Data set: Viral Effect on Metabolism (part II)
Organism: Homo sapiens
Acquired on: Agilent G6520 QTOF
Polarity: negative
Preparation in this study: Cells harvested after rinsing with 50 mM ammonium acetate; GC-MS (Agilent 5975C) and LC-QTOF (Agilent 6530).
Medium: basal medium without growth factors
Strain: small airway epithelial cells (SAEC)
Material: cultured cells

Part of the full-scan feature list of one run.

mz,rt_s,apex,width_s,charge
582.370,1038,2.4e3,474,-
450.314,1046,2.0e3,71,-
194.934,1046,1.9e3,12,-
247.054,1047,2.0e3,54,-
249.018,1050,1.8e3,18,-
253.021,1054,2.0e3,33,-
449.290,1061,3.1e3,431,-
435.285,1064,2.9e3,236,-
285.045,1064,1.8e3,30,-
297.000,1067,2.9e3,9,-
275.017,1068,1.6e4,11,1
194.938,1068,2.0e3,30,-
247.056,1069,2.2e3,21,-
197.040,1075,6.3e4,11,-
196.036,1075,2.2e3,11,-
134.037,1075,1.9e3,11,-
219.017,1075,1.8e3,13,-
116.025,1076,8.6e3,12,-
301.012,1076,3.5e3,13,-
154.994,1077,2.4e3,6,-
193.044,1077,1.9e3,6,-
191.019,1078,7.2e4,11,1
742.067,1078,3.1e4,11,1
173.006,1078,9.6e3,11,-
764.048,1078,5.3e3,11,1
129.020,1078,2.7e3,12,-
111.009,1078,2.5e3,10,-
117.018,1079,2.8e3,15,-
309.506,1079,2.2e3,9,-
343.021,1079,1.9e3,12,-
620.018,1080,9.4e3,11,1
780.024,1081,2.7e3,16,1
193.054,1084,1.9e3,94,-
370.978,1091,2.0e3,7,-
184.985,1092,2.6e4,11,1
206.967,1092,5.9e3,11,-
222.941,1092,2.7e3,10,-
249.020,1095,1.8e3,17,-
247.054,1102,1.9e3,17,-
249.020,1103,1.9e3,22,-
433.295,1104,1.6e4,456,-
194.938,1104,2.2e3,45,-
407.279,1105,1.2e4,409,-
473.283,1106,2.3e3,447,-
450.314,1109,1.9e3,134,-
408.281,1110,3.6e3,405,-
599.378,1112,1.7e3,484,-
435.286,1115,2.8e3,131,-
459.310,1122,2.2e3,252,-
441.039,1128,1.2e4,12,-
476.335,1128,2.6e3,405,-
440.039,1128,2.5e3,14,-
463.977,1128,2.2e3,12,-
426.021,1129,3.7e4,12,1
448.001,1129,4.1e3,11,1
249.022,1147,2.0e3,27,-
247.054,1148,2.2e3,37,-
116.962,1161,2.7e3,203,-
360.969,1163,1.9e3,11,-
338.988,1166,1.1e4,12,1
247.053,1166,2.2e3,26,-
830.099,1175,4.9e3,11,-
808.117,1176,3.5e4,11,1
403.555,1176,2.3e4,12,2
414.546,1176,2.3e3,9,2
846.074,1176,2.1e3,13,1
285.043,1177,2.1e3,7,-
442.015,1179,2.1e3,14,-
776.105,1182,3.8e3,12,1
387.549,1183,2.5e3,12,2
744.081,1187,5.3e3,12,1
156.947,1187,2.5e3,139,-
285.098,1187,2.3e3,100,-
247.050,1188,2.0e3,9,-
371.538,1188,1.9e3,11,2
253.020,1189,2.1e3,151,-
210.918,1190,2.0e3,36,-
249.021,1190,1.9e3,15,-
247.054,1192,2.0e3,13,-
318.261,1196,1.8e3,198,-
155.947,1201,2.7e3,147,-
193.054,1202,1.7e3,54,-
173.957,1204,3.9e3,140,-
275.220,1205,9.4e3,258,-
285.046,1207,2.0e3,123,1
120.038,1214,2.4e3,136,-
154.947,1215,2.1e4,155,-
247.054,1216,2.3e3,21,-
136.937,1220,6.4e3,151,-
1030.012,1221,1.9e3,1017,-
880.021,1222,6.1e3,1017,-
172.958,1223,3.2e4,153,-
258.921,1224,5.3e3,152,-
286.911,1224,2.0e3,69,-
233.924,1224,1.7e3,95,-
336.897,1225,4.1e3,83,-
416.270,1226,2.1e3,23,-
285.097,1226,2.1e3,19,-
527.963,1228,4.2e3,10,-
505.987,1229,1.3e4,10,1
